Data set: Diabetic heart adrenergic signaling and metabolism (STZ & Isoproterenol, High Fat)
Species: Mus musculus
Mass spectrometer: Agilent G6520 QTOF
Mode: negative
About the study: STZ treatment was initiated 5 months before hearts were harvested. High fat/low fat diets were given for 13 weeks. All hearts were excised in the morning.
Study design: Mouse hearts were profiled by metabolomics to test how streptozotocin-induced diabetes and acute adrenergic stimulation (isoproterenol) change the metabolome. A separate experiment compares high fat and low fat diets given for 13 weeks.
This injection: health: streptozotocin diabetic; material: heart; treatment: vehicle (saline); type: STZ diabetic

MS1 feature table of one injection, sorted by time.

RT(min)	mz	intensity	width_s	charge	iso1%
3.86	299.236	2.0e3	11	-	-
3.86	231.198	1.7e3	15	-	-
3.86	319.242	1.6e3	4	-	-
3.87	259.230	3.8e3	13	-	-
3.87	369.285	2.0e3	9	-	-
3.87	340.195	1.6e3	16	-	-
3.87	607.442	1.2e3	8	-	-
3.87	146.073	1.1e3	13	-	-
3.89	605.438	1.8e3	33	-	-
3.91	481.263	4.2e3	16	-	-
3.91	794.503	1.2e3	6	-	-
3.92	323.275	2.6e3	14	-	-
3.94	1130.741	1.5e3	15	1	92
3.96	323.278	2.4e3	13	-	-
3.96	397.314	1.7e3	29	-	-
3.96	482.265	1.5e3	10	-	-
3.97	462.294	4.7e3	18	-	-
3.97	321.229	2.6e3	22	-	-
3.97	363.305	2.1e3	9	-	-
3.99	795.489	4.3e3	24	1	54
3.99	945.600	3.5e3	28	-	-
3.99	619.456	2.7e3	22	-	-
3.99	286.255	1.8e3	10	-	-
3.99	685.371	1.6e3	28	-	-
3.99	743.477	1.4e3	15	-	-
4.01	369.100	2.4e3	58	-	-
4.01	801.491	1.7e3	20	-	-
4.01	658.548	1.4e3	25	-	-
4.02	463.306	4.1e3	16	1	44
4.02	180.049	3.2e3	21	-	-
4.02	298.268	2.8e3	13	-	-
4.02	363.309	2.6e3	13	-	-
4.04	784.463	4.6e3	26	1	58
4.04	143.027	3.5e3	78	-	-
4.04	793.518	3.5e3	20	1	42
4.04	258.226	2.0e3	9	-	-
4.04	597.406	2.0e3	13	-	-
4.06	821.500	3.6e3	25	-	-
4.06	1070.753	2.5e3	15	1	64
4.06	946.600	2.5e3	24	-	-
4.06	280.122	2.5e3	10	-	-
4.06	585.461	2.4e3	14	-	-
4.06	826.490	2.3e3	36	1	52
4.06	379.223	2.0e3	17	-	-
4.06	592.342	1.6e3	23	-	-
4.06	1092.764	1.6e3	13	-	-
4.06	347.212	1.5e3	10	-	-
4.06	750.514	1.4e3	25	-	-
4.06	333.194	1.4e3	12	-	-
4.06	642.532	1.4e3	48	-	-
4.07	418.275	3.8e3	15	-	-
4.07	261.209	3.0e3	17	-	-
4.07	802.538	3.0e3	22	1	46
4.07	742.510	2.8e3	19	-	-
4.07	101.018	2.2e3	39	-	-
4.07	373.218	2.1e3	18	-	-
4.07	1107.746	1.7e3	15	-	-
4.07	347.207	1.5e3	6	-	-
4.09	338.299	3.5e3	18	-	-
4.09	822.527	2.8e3	25	-	-
4.09	1066.802	2.7e3	14	1	72
4.09	1058.741	2.0e3	13	-	-
4.09	824.501	1.8e3	33	-	-
4.09	491.289	1.8e3	16	-	-
4.09	716.496	1.6e3	22	-	-
4.09	780.525	1.5e3	24	-	-
4.09	318.992	1.5e3	55	-	-
4.11	791.511	4.4e3	36	-	-
4.11	588.444	3.7e3	22	1	42
4.11	71.009	2.2e3	48	-	-
4.11	1082.741	2.0e3	18	1	69
4.11	788.511	1.8e3	19	-	-
4.11	299.241	1.8e3	10	-	-
4.11	800.528	1.7e3	21	-	-
4.11	579.416	1.4e3	7	-	-
4.11	834.484	1.4e3	37	-	-
4.12	457.265	3.9e3	12	-	-
4.12	161.036	3.9e3	29	-	-
4.12	557.433	3.5e3	9	-	-
4.12	1106.740	2.5e3	17	-	-
4.12	202.991	2.0e3	8	-	-
4.12	273.172	1.6e3	9	-	-
4.14	237.210	2.0e3	6	-	-
4.14	1198.179	1.9e3	9	1	38
4.14	848.516	1.6e3	45	-	-
4.14	851.525	1.6e3	21	-	-
4.14	827.497	1.3e3	13	-	-
4.14	411.327	1.2e3	11	-	-
4.16	872.539	1.4e3	18	-	-
4.16	947.600	1.3e3	17	-	-
4.16	433.264	1.0e3	8	-	-
4.16	846.572	8.3e2	7	-	-
4.17	311.149	1.5e3	5	-	-
4.17	1036.760	1.5e3	8	-	-
4.17	524.257	1.1e3	39	-	-
4.17	1174.184	1.0e3	7	-	-
4.17	241.074	9.4e2	6	-	-
4.19	394.277	1.2e3	5	-	-
4.19	130.182	9.7e2	16	-	-
4.19	839.522	9.3e2	15	-	-
4.21	298.234	4.0e3	7	-	-
4.21	351.310	2.7e3	16	1	34
4.21	850.525	2.6e3	43	-	-
4.21	467.298	2.3e3	6	-	-
4.21	475.271	2.0e3	10	-	-
4.21	661.370	1.6e3	6	1	41
4.21	114.022	1.1e3	17	-	-
4.21	800.514	9.5e2	36	-	-
4.22	205.185	4.1e3	9	1	13
4.22	345.226	4.1e3	24	1	29
4.22	271.217	3.1e3	4	-	-
4.22	876.539	2.1e3	39	1	54
4.22	852.528	1.8e3	18	-	-
4.22	131.026	1.5e3	35	-	-
4.24	818.501	3.3e3	43	-	-
4.24	174.020	2.0e3	27	-	-
4.24	210.064	1.1e3	21	-	-
4.24	121.023	9.0e2	5	-	-
4.24	535.281	8.9e2	15	-	-
4.26	291.183	1.5e3	17	-	-
4.26	359.105	9.8e2	14	-	-
4.26	1172.160	8.4e2	8	-	-
4.27	557.265	2.6e3	14	-	-
4.27	283.019	1.6e3	18	-	-
4.27	512.287	1.2e3	21	-	-
4.27	120.031	1.2e3	47	-	-
4.27	138.012	1.1e3	6	-	-
4.27	203.168	9.7e2	14	-	-
4.27	812.510	8.6e2	45	-	-
4.29	85.023	3.8e3	70	-	-
4.29	211.068	2.3e3	35	-	-
4.29	95.007	2.2e3	64	-	-
4.29	93.028	1.7e3	75	-	-
4.29	333.200	1.7e3	11	-	-
4.29	824.499	1.2e3	16	-	-
4.31	198.063	3.0e3	26	-	-
4.31	325.282	2.8e3	8	-	-
4.31	176.032	1.3e3	20	-	-
4.31	235.155	1.3e3	8	-	-
4.31	128.060	9.6e2	31	-	-
4.31	804.523	9.5e2	6	-	-
4.32	271.214	3.7e3	8	-	-
4.32	746.473	1.3e3	40	-	-
4.32	573.377	1.2e3	21	-	-
4.32	167.023	9.2e2	11	-	-
4.34	599.208	2.9e3	64	-	-
4.34	820.493	1.7e3	25	-	-
4.34	237.177	1.4e3	7	-	-
4.34	609.350	1.3e3	28	-	-
4.36	511.283	4.1e3	18	-	-
4.36	425.344	2.3e3	26	-	-
4.36	218.023	2.2e3	72	-	-
4.36	711.913	8.2e2	28	-	-
4.37	123.999	2.6e3	41	-	-
4.37	156.055	2.3e3	29	-	-
4.37	313.217	1.6e3	12	-	-
4.37	359.208	1.1e3	6	-	-
4.37	298.130	1.0e3	16	-	-
4.39	294.201	2.3e3	22	-	-
4.39	1037.039	2.1e3	38	-	-
4.39	632.467	1.4e3	24	-	-
4.39	826.507	1.4e3	8	-	-
4.39	442.117	1.2e3	15	-	-
4.41	118.069	3.0e3	37	-	-
4.41	270.205	2.0e3	5	-	-
4.41	146.072	1.7e3	30	-	-
4.41	190.973	1.7e3	9	-	-
4.41	283.017	1.6e3	25	-	-
4.41	897.601	1.4e3	27	-	-
4.41	807.960	1.3e3	39	-	-
4.41	223.977	1.2e3	30	-	-
4.41	822.518	1.2e3	11	-	-
4.41	359.102	1.1e3	21	-	-
4.41	846.503	9.5e2	11	-	-
4.42	555.135	1.6e3	20	1	36
4.42	531.251	1.6e3	20	-	-
4.42	600.211	1.6e3	52	1	48
4.42	465.128	1.5e3	41	-	-
4.42	224.053	1.4e3	18	-	-
4.42	411.306	9.0e2	10	-	-
4.42	705.539	8.6e2	25	-	-
4.42	646.587	8.4e2	46	1	44
4.44	309.193	2.7e3	12	-	-
4.44	311.206	2.5e3	21	-	-
4.44	479.154	1.2e3	94	-	-
4.44	289.052	9.2e2	9	-	-
4.46	233.142	1.6e3	15	-	-
4.46	257.221	1.4e3	20	-	-
4.46	359.203	1.4e3	15	-	-
4.46	822.532	1.1e3	35	-	-
4.47	367.329	9.6e2	24	-	-
4.49	959.587	2.1e3	21	1	59
4.49	211.157	1.4e3	14	-	-
4.49	442.122	1.0e3	9	-	-
4.49	743.466	1.0e3	19	-	-
4.49	846.527	9.1e2	8	-	-
4.49	898.592	8.7e2	22	-	-
4.50	229.139	1.8e3	13	-	-
4.50	433.312	1.4e3	14	-	-
4.52	299.187	3.0e3	9	1	26
